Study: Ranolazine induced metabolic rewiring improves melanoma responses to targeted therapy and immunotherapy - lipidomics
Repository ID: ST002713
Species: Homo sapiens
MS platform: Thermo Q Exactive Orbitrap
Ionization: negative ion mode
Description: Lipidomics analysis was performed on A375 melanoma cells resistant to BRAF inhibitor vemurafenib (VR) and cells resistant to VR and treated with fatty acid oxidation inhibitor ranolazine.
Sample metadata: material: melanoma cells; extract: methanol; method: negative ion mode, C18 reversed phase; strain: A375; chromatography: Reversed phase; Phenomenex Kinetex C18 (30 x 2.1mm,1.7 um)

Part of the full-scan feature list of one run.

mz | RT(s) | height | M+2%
214.1525 | 174 | 3.6e4 | -
517.3016 | 174 | 3.5e4 | -
719.4872 | 175 | 1.6e5 | -
421.3096 | 175 | 1.5e5 | -
669.6047 | 175 | 1.2e5 | -
509.4574 | 175 | 7.5e4 | -
345.1920 | 175 | 5.0e4 | -
215.1648 | 175 | 4.5e4 | -
443.1926 | 175 | 4.0e4 | -
479.4473 | 175 | 6.6e4 | -
613.5623 | 175 | 6.5e4 | -
323.2956 | 175 | 5.5e4 | -
771.9322 | 175 | 5.1e4 | -
255.1602 | 175 | 4.1e4 | -
494.2245 | 175 | 3.1e4 | -
965.5401 | 176 | 1.6e5 | -
720.9156 | 176 | 9.6e4 | -
375.2935 | 176 | 7.9e4 | -
355.2493 | 176 | 3.4e4 | -
329.2883 | 176 | 8.6e4 | -
945.5102 | 176 | 6.7e4 | -
983.4606 | 176 | 6.0e4 | -
845.5208 | 176 | 5.2e4 | -
895.5349 | 177 | 9.8e4 | -
968.5107 | 177 | 8.1e4 | -
797.5345 | 177 | 5.9e4 | -
770.5035 | 177 | 5.5e4 | -
239.0921 | 177 | 4.5e4 | -
732.5185 | 177 | 6.8e4 | -
796.5177 | 178 | 6.7e4 | -
139.0752 | 178 | 3.7e4 | -
808.5714 | 179 | 1.0e5 | -
135.8935 | 179 | 9.0e4 | -
775.9524 | 179 | 8.0e4 | -
200.8582 | 179 | 6.5e4 | -
685.4815 | 179 | 5.5e4 | -
873.4590 | 179 | 5.4e4 | -
467.4105 | 179 | 3.7e4 | -
721.5041 | 180 | 1.6e5 | -
935.4599 | 180 | 1.3e5 | -
593.5152 | 180 | 9.1e4 | -
225.1129 | 180 | 7.6e4 | -
240.0586 | 180 | 6.8e4 | -
623.5257 | 180 | 5.3e4 | -
353.2699 | 180 | 5.0e4 | -
457.2808 | 180 | 4.5e4 | -
403.2336 | 180 | 4.5e4 | -
431.1925 | 180 | 4.4e4 | -
489.2343 | 180 | 4.4e4 | -
961.4756 | 180 | 1.5e5 | -
943.5540 | 180 | 9.7e4 | -
856.5118 | 180 | 9.2e4 | -
535.4736 | 180 | 8.2e4 | -
481.4626 | 180 | 6.9e4 | -
253.1808 | 180 | 6.0e4 | -
441.3223 | 180 | 4.9e4 | -
343.2492 | 180 | 4.7e4 | -
197.1540 | 180 | 4.4e4 | -
257.2122 | 180 | 4.3e4 | -
485.2760 | 180 | 4.2e4 | -
403.2703 | 180 | 4.1e4 | -
259.1554 | 181 | 9.4e4 | -
581.5153 | 181 | 7.4e4 | -
607.5674 | 181 | 6.8e4 | -
798.5317 | 181 | 6.6e4 | -
659.4667 | 181 | 6.4e4 | -
213.1127 | 181 | 5.3e4 | -
267.1966 | 181 | 5.1e4 | -
377.2182 | 181 | 4.8e4 | -
471.2236 | 181 | 4.6e4 | -
455.2653 | 181 | 4.5e4 | -
517.3021 | 181 | 4.4e4 | -
533.2967 | 181 | 4.3e4 | -
707.4279 | 181 | 1.1e5 | -
154.0863 | 181 | 1.0e5 | -
679.6246 | 181 | 9.0e4 | -
286.1661 | 181 | 8.2e4 | -
783.3790 | 181 | 7.6e4 | -
148.0756 | 181 | 6.8e4 | -
385.2233 | 181 | 6.4e4 | -
269.1759 | 181 | 6.2e4 | -
181.0974 | 181 | 5.4e4 | -
491.2863 | 181 | 5.1e4 | -
153.1022 | 181 | 5.0e4 | -
157.0972 | 181 | 4.6e4 | -
467.4470 | 181 | 4.5e4 | -
250.1447 | 181 | 4.3e4 | -
449.2945 | 182 | 1.4e5 | -
685.5280 | 182 | 8.3e4 | -
551.5047 | 182 | 7.9e4 | -
505.4629 | 182 | 6.4e4 | -
383.2440 | 182 | 5.2e4 | -
621.5465 | 182 | 4.9e4 | -
253.1445 | 182 | 4.4e4 | -
195.1019 | 182 | 4.3e4 | -
531.2809 | 182 | 4.2e4 | -
363.2027 | 182 | 4.0e4 | -
824.5436 | 183 | 1.3e5 | -
959.5250 | 183 | 1.1e5 | -
688.4938 | 183 | 7.9e4 | -
363.3272 | 183 | 7.0e4 | -
1207.7694 | 183 | 6.9e4 | -
765.5375 | 183 | 5.6e4 | -
463.4159 | 183 | 5.1e4 | -
761.4499 | 183 | 1.3e5 | -
509.4944 | 183 | 7.8e4 | -
747.9397 | 183 | 6.5e4 | -
515.1267 | 183 | 4.9e4 | -
313.2386 | 184 | 9.7e4 | -
346.1771 | 184 | 9.3e4 | -
969.5659 | 184 | 8.9e4 | -
687.4984 | 184 | 6.0e4 | -
153.0910 | 184 | 5.8e4 | -
746.5348 | 184 | 5.6e4 | -
355.2130 | 184 | 5.3e4 | -
714.5104 | 184 | 5.1e4 | -
730.9363 | 184 | 4.6e4 | -
945.5685 | 185 | 1.4e5 | -
888.4755 | 185 | 1.1e5 | -
351.3269 | 185 | 6.2e4 | -
299.2229 | 185 | 5.8e4 | -
369.2647 | 185 | 5.3e4 | -
333.1921 | 185 | 4.8e4 | -
1450.8806 | 185 | 1.2e5 | -
722.5346 | 185 | 1.1e5 | -
228.1602 | 185 | 9.6e4 | -
792.5551 | 185 | 8.8e4 | -
313.2022 | 185 | 4.1e4 | -
686.4767 | 186 | 1.3e5 | -
225.0248 | 186 | 1.1e5 | -
756.5626 | 186 | 7.3e4 | -
443.2648 | 186 | 6.0e4 | -
636.5651 | 186 | 5.1e4 | -
475.2909 | 186 | 4.3e4 | -
1247.8000 | 186 | 1.3e5 | -
521.4939 | 186 | 1.0e5 | -
519.3906 | 186 | 9.7e4 | -
523.5096 | 186 | 6.7e4 | -
563.5045 | 186 | 5.6e4 | -
860.6094 | 187 | 1.0e5 | -
589.1457 | 187 | 8.7e4 | -
373.2235 | 187 | 6.3e4 | -
303.1814 | 187 | 6.3e4 | -
427.2335 | 187 | 5.9e4 | -
287.1865 | 187 | 5.4e4 | -
240.0589 | 188 | 5.7e4 | -
271.1552 | 188 | 4.6e4 | -
712.4932 | 189 | 1.6e5 | -
1496.0815 | 189 | 1.3e5 | -
383.2805 | 189 | 8.7e4 | -
385.1868 | 189 | 8.4e4 | -
700.4978 | 190 | 1.2e5 | -
662.4764 | 190 | 1.1e5 | -
701.5151 | 190 | 1.1e5 | -
283.1917 | 190 | 1.0e5 | -
401.2187 | 190 | 8.8e4 | -
285.1345 | 190 | 8.2e4 | -
539.3257 | 190 | 7.7e4 | -
429.2492 | 190 | 7.5e4 | -
429.1078 | 190 | 7.3e4 | -
347.1712 | 190 | 6.7e4 | -
327.2179 | 190 | 6.4e4 | -
345.2284 | 190 | 6.2e4 | -
533.3520 | 190 | 1.3e5 | -
755.9545 | 190 | 1.0e5 | -
459.2604 | 190 | 1.0e5 | -
635.5623 | 190 | 9.9e4 | -
623.5622 | 190 | 9.5e4 | -
417.2134 | 190 | 9.3e4 | -
547.5099 | 190 | 9.2e4 | -
551.5416 | 190 | 9.0e4 | -
461.2397 | 190 | 8.8e4 | -
371.2081 | 190 | 8.7e4 | -
577.5202 | 190 | 7.8e4 | -
357.2285 | 190 | 7.2e4 | -
433.2445 | 190 | 6.3e4 | -
461.2759 | 190 | 6.2e4 | -
433.2080 | 190 | 6.1e4 | -
441.2498 | 190 | 5.6e4 | -
405.2130 | 190 | 5.1e4 | -
1128.7342 | 192 | 1.6e5 | -
441.1079 | 192 | 1.5e5 | -
614.3583 | 192 | 1.3e5 | -
827.5641 | 192 | 1.2e5 | -
593.5521 | 192 | 1.2e5 | -
721.6719 | 192 | 1.2e5 | -
732.4972 | 192 | 1.2e5 | -
563.5413 | 192 | 1.2e5 | -
360.2393 | 192 | 1.1e5 | -
415.1976 | 192 | 1.1e5 | -
619.5669 | 192 | 1.1e5 | -
649.6144 | 192 | 9.1e4 | -
355.1764 | 192 | 8.7e4 | -
425.3275 | 192 | 8.7e4 | -
489.2706 | 192 | 8.3e4 | -
419.2291 | 192 | 8.2e4 | -
691.6612 | 192 | 7.8e4 | -
523.4732 | 192 | 7.8e4 | -
313.1295 | 192 | 7.6e4 | -
503.2865 | 192 | 7.4e4 | -
665.5730 | 192 | 7.4e4 | -
565.5203 | 192 | 7.0e4 | -
735.6872 | 192 | 6.4e4 | -
677.6093 | 193 | 1.2e5 | -
467.4109 | 193 | 9.9e4 | -
594.3755 | 193 | 9.9e4 | -
467.3742 | 193 | 8.4e4 | -
1497.0889 | 193 | 8.1e4 | -
367.2853 | 193 | 5.9e4 | -
269.1395 | 193 | 5.8e4 | -
286.1662 | 193 | 5.7e4 | -
1498.0881 | 194 | 1.5e5 | -
696.4983 | 194 | 1.5e5 | -
1480.0759 | 194 | 1.3e5 | -
880.6065 | 194 | 1.2e5 | -
565.5564 | 194 | 7.5e4 | -
353.3063 | 194 | 6.1e4 | -
1474.0851 | 196 | 1.5e5 | -
515.4319 | 196 | 1.1e5 | -
255.1239 | 196 | 7.9e4 | -
477.2704 | 196 | 7.0e4 | -
383.2439 | 196 | 5.9e4 | -
515.1267 | 197 | 1.6e5 | -
361.1872 | 197 | 7.0e4 | -
369.1919 | 197 | 6.7e4 | -
431.2294 | 198 | 1.4e5 | -
704.5217 | 198 | 1.3e5 | -
848.5424 | 198 | 1.2e5 | -
1481.0800 | 198 | 1.1e5 | -
481.4264 | 198 | 8.8e4 | -
733.7077 | 198 | 8.2e4 | -
459.2245 | 198 | 8.1e4 | -
359.2078 | 198 | 8.0e4 | -
517.3019 | 198 | 7.6e4 | -
387.1661 | 198 | 7.6e4 | -
357.1559 | 198 | 7.4e4 | -
311.2230 | 198 | 6.6e4 | -
297.0472 | 199 | 1.4e5 | -
1485.1005 | 199 | 1.2e5 | -
829.5350 | 199 | 1.0e5 | -
375.2027 | 199 | 9.6e4 | -
224.0272 | 200 | 1.3e5 | -
763.7184 | 200 | 9.7e4 | -
688.5270 | 201 | 1.2e5 | -
661.6148 | 201 | 9.6e4 | -
365.2185 | 201 | 8.5e4 | -
605.5882 | 201 | 8.5e4 | -
813.5421 | 201 | 8.2e4 | -
1166.7802 | 202 | 1.6e5 | -
664.6328 | 202 | 1.5e5 | -
928.6274 | 202 | 1.4e5 | -
816.6126 | 202 | 1.4e5 | -
1494.0863 | 202 | 1.3e5 | -
271.1917 | 202 | 8.6e4 | -
1496.1020 | 203 | 1.6e5 | -
922.6538 | 203 | 1.5e5 | -
835.6212 | 203 | 1.3e5 | -
415.2345 | 203 | 1.1e5 | -
805.5357 | 203 | 1.1e5 | -
429.2132 | 203 | 9.9e4 | -
765.5600 | 203 | 9.8e4 | -
341.2334 | 203 | 9.5e4 | -
298.2473 | 203 | 8.7e4 | -
187.0604 | 203 | 7.2e4 | -
285.1709 | 203 | 6.7e4 | -
213.1128 | 203 | 6.2e4 | -
198.1129 | 203 | 6.2e4 | -
856.6438 | 205 | 1.1e5 | -
740.5603 | 205 | 1.1e5 | -
473.2393 | 205 | 1.0e5 | -
385.2234 | 205 | 6.9e4 | -
803.5768 | 206 | 1.4e5 | -
183.1134 | 206 | 7.8e4 | -
908.6757 | 207 | 1.4e5 | -
882.6599 | 207 | 1.2e5 | -
831.6675 | 207 | 1.1e5 | -
317.1973 | 207 | 6.8e4 | -
347.1714 | 207 | 6.5e4 | -
950.6891 | 208 | 1.4e5 | -
1369.9172 | 208 | 1.3e5 | -
924.6728 | 208 | 1.1e5 | -
824.6168 | 209 | 1.3e5 | -
926.6859 | 209 | 1.3e5 | -
639.5214 | 209 | 1.3e5 | -
886.6977 | 209 | 7.0e4 | -
882.7052 | 209 | 1.6e5 | -
1421.9493 | 209 | 1.4e5 | -
690.6049 | 210 | 1.4e5 | -
618.5826 | 210 | 1.4e5 | -
812.6196 | 210 | 9.9e4 | -
771.6371 | 210 | 7.7e4 | -
494.5029 | 211 | 8.7e4 | -
896.7211 | 211 | 1.5e5 | -
1385.9500 | 211 | 1.4e5 | -
632.5978 | 211 | 9.6e4 | -
1447.9657 | 211 | 9.3e4 | -
1106.8323 | 211 | 7.8e4 | -
1118.3317 | 212 | 1.6e5 | -
1387.9640 | 213 | 1.4e5 | -
747.7243 | 213 | 1.2e5 | -
712.4869 | 213 | 1.1e5 | -
1475.9960 | 213 | 9.0e4 | -
807.6053 | 213 | 8.7e4 | -
613.5420 | 213 | 7.9e4 | -
814.6348 | 214 | 1.5e5 | -
790.5639 | 214 | 1.4e5 | -
1478.0110 | 214 | 1.1e5 | -
810.6400 | 214 | 6.7e4 | -
713.4944 | 214 | 1.2e5 | -
1132.8481 | 214 | 6.8e4 | -
916.7009 | 214 | 5.7e4 | -
898.7359 | 215 | 1.3e5 | -
888.7077 | 215 | 1.1e5 | -
670.5948 | 215 | 1.1e5 | -
1480.0267 | 215 | 7.0e4 | -
789.7713 | 216 | 9.0e4 | -
701.4962 | 216 | 1.0e5 | -
211.1087 | 216 | 8.8e4 | -
136.8906 | 216 | 7.0e4 | -
791.5662 | 216 | 6.7e4 | -
139.0868 | 216 | 5.7e4 | -
715.5106 | 216 | 5.3e4 | -
361.2240 | 216 | 4.6e4 | -
732.6638 | 217 | 1.4e5 | -
808.6160 | 217 | 1.1e5 | -
933.6915 | 217 | 6.0e4 | -
666.6409 | 217 | 5.9e4 | -
1459.0443 | 218 | 9.8e4 | -
805.5806 | 218 | 5.8e4 | -
725.6426 | 218 | 7.5e4 | -
858.6968 | 218 | 5.2e4 | -
479.4838 | 219 | 6.6e4 | -
577.5937 | 219 | 1.4e5 | -
831.8191 | 219 | 7.4e4 | -
1025.8292 | 219 | 6.2e4 | -
737.6316 | 220 | 1.6e5 | -
591.6096 | 220 | 1.3e5 | -
932.7322 | 220 | 1.2e5 | -
984.7651 | 220 | 3.9e4 | -
736.6841 | 220 | 1.4e5 | -
694.6720 | 220 | 7.3e4 | -
739.6604 | 220 | 5.4e4 | -
958.7498 | 221 | 1.5e5 | -
763.6473 | 221 | 7.3e4 | -
847.5833 | 221 | 6.7e4 | -
801.8086 | 221 | 1.1e5 | -
794.5452 | 221 | 6.3e4 | -
823.5804 | 221 | 4.2e4 | -
1027.8451 | 222 | 7.7e4 | -
848.5894 | 223 | 3.4e4 | -
765.6631 | 223 | 1.4e5 | -
873.8664 | 223 | 5.0e4 | -
313.2030 | 223 | 2.9e4 | -
619.6414 | 223 | 1.1e5 | -
677.5515 | 224 | 3.1e4 | -
633.6571 | 224 | 9.5e4 | -
843.8559 | 224 | 7.9e4 | -
767.6790 | 226 | 1.0e5 | -
844.8591 | 226 | 5.0e4 | -
171.0195 | 226 | 2.9e4 | -
915.9142 | 226 | 3.3e4 | -
862.6871 | 226 | 1.4e5 | -
661.6886 | 226 | 8.5e4 | -
793.6947 | 226 | 4.1e4 | -
179.0822 | 226 | 3.0e4 | -
231.1434 | 226 | 3.0e4 | -
153.8679 | 226 | 2.9e4 | -
355.2500 | 226 | 2.9e4 | -
190.0983 | 226 | 2.5e4 | -
127.0867 | 227 | 2.5e4 | -
675.7041 | 227 | 8.0e4 | -
662.6920 | 227 | 4.1e4 | -
233.1033 | 227 | 3.3e4 | -
226.1087 | 227 | 3.0e4 | -
267.1722 | 228 | 3.0e4 | -
885.9032 | 228 | 6.6e4 | -
715.6111 | 229 | 3.0e4 | -
213.1245 | 229 | 3.3e4 | -
134.0602 | 229 | 3.2e4 | -
1109.9237 | 230 | 3.8e4 | -
717.7513 | 231 | 9.4e4 | -
703.7354 | 231 | 9.2e4 | -
327.1095 | 231 | 2.8e4 | -
529.2658 | 231 | 2.8e4 | -
785.6719 | 231 | 8.3e4 | -
341.2090 | 231 | 3.0e4 | -
148.0760 | 232 | 1.5e5 | -
865.7084 | 232 | 4.4e4 | -
279.1722 | 232 | 4.3e4 | -
193.0980 | 232 | 4.2e4 | -
126.0551 | 232 | 3.0e4 | -
927.9507 | 232 | 6.0e4 | -
891.7256 | 232 | 4.4e4 | -
207.1138 | 232 | 4.3e4 | -
507.2824 | 232 | 3.9e4 | -
199.8048 | 232 | 3.8e4 | -
353.2707 | 232 | 3.5e4 | -
161.9130 | 232 | 3.4e4 | -
433.2454 | 233 | 6.7e4 | -
399.2395 | 233 | 6.2e4 | -
